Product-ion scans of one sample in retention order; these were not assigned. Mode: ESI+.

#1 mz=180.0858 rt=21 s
[73.0322,25]
[80.9489,584]
[85.0311,44]
[91.0429,64]
[138.9069,248]
[162.0766,49]
[162.1121,999]

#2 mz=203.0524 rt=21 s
[96.9220,24]
[104.9912,14]
[120.9657,425]
[156.8782,29]
[198.0974,38]
[203.0516,999]

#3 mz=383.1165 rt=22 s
[120.9662,95]
[136.9401,999]
[202.9691,338]
[218.9435,570]
[284.9725,428]
[300.9472,730]

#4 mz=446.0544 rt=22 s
[112.8947,42]
[136.9402,440]
[165.9684,21]
[178.0364,44]
[186.9935,37]
[202.9686,512]
[208.0121,50]
[218.9437,659]
[272.8132,42]
[281.9964,24]
[284.9712,551]
[300.9472,999]
[300.9735,46]
[347.9810,31]
[363.9455,52]
[382.9477,324]
[383.3280,28]

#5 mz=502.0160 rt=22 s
[112.8955,350]
[114.8918,187]
[120.9651,58]
[136.9397,207]
[138.9385,97]
[149.9914,58]
[156.0388,74]
[165.9652,46]
[166.9490,74]
[167.9511,46]
[186.9935,65]
[200.0621,33]
[202.9707,354]
[208.0125,85]
[218.9443,686]
[219.0260,105]
[234.9177,54]
[260.9254,143]
[262.9865,38]
[263.9361,115]
[276.8981,137]
[279.8922,59]
[284.9686,730]
[292.8797,221]
[300.9470,999]
[337.9799,87]
[347.9933,44]
[363.9536,203]
[382.9507,568]
[383.2720,92]
[419.8611,230]
[440.9034,74]
[445.7145,25]
[464.9580,76]

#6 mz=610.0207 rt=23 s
[136.9396,260]
[138.9380,99]
[166.9508,162]
[202.9677,134]
[218.9449,249]
[234.9173,105]
[260.9279,425]
[268.8315,338]
[269.0000,105]
[276.9017,884]
[284.9714,391]
[292.8752,476]
[294.8763,225]
[300.9471,348]
[308.8521,135]
[316.9204,191]
[332.8959,107]
[424.7661,261]
[424.9335,396]
[440.9093,737]
[448.8163,93]
[448.9803,92]
[464.7921,95]
[464.9552,143]
[474.8511,96]
[506.7679,207]
[506.9337,345]
[522.9118,673]
[526.9202,135]
[527.9485,227]
[562.9332,93]
[564.9351,93]
[604.7661,192]
[604.8488,115]
[604.9133,999]
[605.0185,133]

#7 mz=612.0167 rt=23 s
[112.8953,264]
[136.9393,999]
[194.0008,277]
[218.9405,689]
[234.9149,675]
[235.9204,264]
[260.9271,274]
[268.8299,390]
[276.8989,417]
[292.8768,760]
[294.8715,965]
[296.8697,213]
[300.9473,498]
[316.9192,770]
[317.9203,227]
[332.8956,438]
[398.9227,229]
[414.9017,246]
[415.8977,339]
[424.7682,301]
[424.9339,410]
[440.9048,326]
[445.9152,242]
[448.8077,444]
[464.9512,429]
[480.9245,418]
[506.7677,258]
[506.9385,630]
[513.9362,364]
[514.8635,216]
[522.9110,494]
[562.9240,362]
[604.9065,844]
[609.9020,220]
[609.9337,296]
[610.2943,283]

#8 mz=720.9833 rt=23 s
[112.8959,137]
[114.8929,172]
[136.9393,474]
[218.9429,264]
[234.9168,187]
[268.8310,126]
[276.9028,198]
[278.8994,516]
[284.9743,181]
[292.8745,642]
[294.8737,999]
[300.9463,468]
[302.9456,150]
[316.9204,455]
[376.9293,190]
[440.9066,218]
[442.7389,123]
[442.9050,356]
[456.8923,205]
[458.8797,678]
[464.9511,208]
[474.8542,186]
[480.9242,236]
[482.9315,186]
[513.8743,136]
[522.9056,121]
[524.7422,173]
[524.9070,172]
[540.8843,995]
[556.8568,693]
[562.9274,286]
[578.9062,142]
[604.9144,140]
[610.3344,136]
[622.8907,351]
[638.8644,240]

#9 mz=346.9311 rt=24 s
[96.9257,65]
[100.9201,49]
[114.8884,28]
[114.8950,61]
[116.8896,57]
[120.9677,39]
[136.9410,471]
[138.9379,319]
[150.9743,143]
[166.9508,999]
[167.8971,114]
[167.9858,69]
[168.0965,23]
[176.8754,35]
[186.9939,165]
[192.9048,25]
[208.9810,26]
[218.9418,128]
[234.9158,235]
[234.9697,41]
[236.9156,782]
[248.9574,84]
[252.8457,28]
[252.8579,69]
[264.9239,85]
[265.0474,172]
[268.9995,174]
[317.2142,63]
[334.8921,339]
[335.1433,97]

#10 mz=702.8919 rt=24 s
[136.9387,445]
[218.9429,274]
[234.9144,215]
[260.9258,182]
[276.9031,552]
[278.8994,293]
[284.9722,519]
[292.8746,485]
[294.8719,325]
[300.9483,448]
[316.9199,338]
[330.9651,170]
[332.8960,162]
[334.8929,198]
[346.9283,244]
[382.9487,186]
[416.8944,195]
[424.9418,165]
[440.9069,527]
[442.9112,220]
[448.9765,239]
[456.8861,259]
[458.8749,255]
[464.9552,238]
[506.7971,233]
[514.8661,341]
[522.9111,411]
[530.9806,170]
[538.8873,613]
[562.9335,194]
[612.8469,182]
[612.9792,319]
[622.8898,474]
[623.1395,360]
[623.3408,471]
[702.8957,999]

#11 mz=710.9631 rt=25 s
[136.9393,270]
[202.9686,127]
[218.9429,257]
[234.9175,236]
[236.9169,97]
[268.9980,88]
[276.9037,87]
[284.9717,545]
[292.8747,261]
[300.9462,445]
[316.9182,312]
[318.9184,68]
[332.8950,192]
[334.8923,249]
[382.9496,130]
[414.8949,85]
[416.8903,95]
[448.8176,125]
[448.9805,290]
[464.9553,469]
[480.9230,89]
[512.8745,119]
[514.8716,241]
[522.9179,98]
[530.8415,141]
[530.9850,419]
[538.8914,76]
[546.9562,933]
[562.9292,78]
[578.9027,90]
[612.8143,83]
[612.8486,313]
[612.9771,107]
[623.3466,92]
[702.8918,230]
[710.9625,999]

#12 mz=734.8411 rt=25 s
[136.9398,405]
[202.9670,195]
[218.9427,314]
[234.9164,251]
[236.9155,139]
[276.9016,192]
[284.9716,646]
[292.8750,999]
[300.9452,653]
[316.9202,436]
[318.9189,267]
[334.8931,177]
[374.8777,201]
[382.9498,228]
[414.8994,116]
[416.8947,232]
[448.9777,351]
[456.8816,391]
[464.9526,390]
[472.8549,307]
[480.9287,111]
[496.8968,119]
[514.8721,229]
[530.9853,280]
[538.8857,238]
[546.9544,752]
[554.8572,617]
[570.8379,163]
[578.9052,202]
[612.8475,311]
[628.9662,154]
[636.8639,355]
[674.9203,199]
[710.9581,663]
[711.4182,517]
[734.8416,988]

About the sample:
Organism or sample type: Mus musculus
Study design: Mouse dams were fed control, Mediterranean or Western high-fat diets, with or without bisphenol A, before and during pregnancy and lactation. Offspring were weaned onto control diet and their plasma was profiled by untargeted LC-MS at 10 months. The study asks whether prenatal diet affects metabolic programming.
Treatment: maternal control diet plus BPA
Time: 10 months
Material: plasma
Study: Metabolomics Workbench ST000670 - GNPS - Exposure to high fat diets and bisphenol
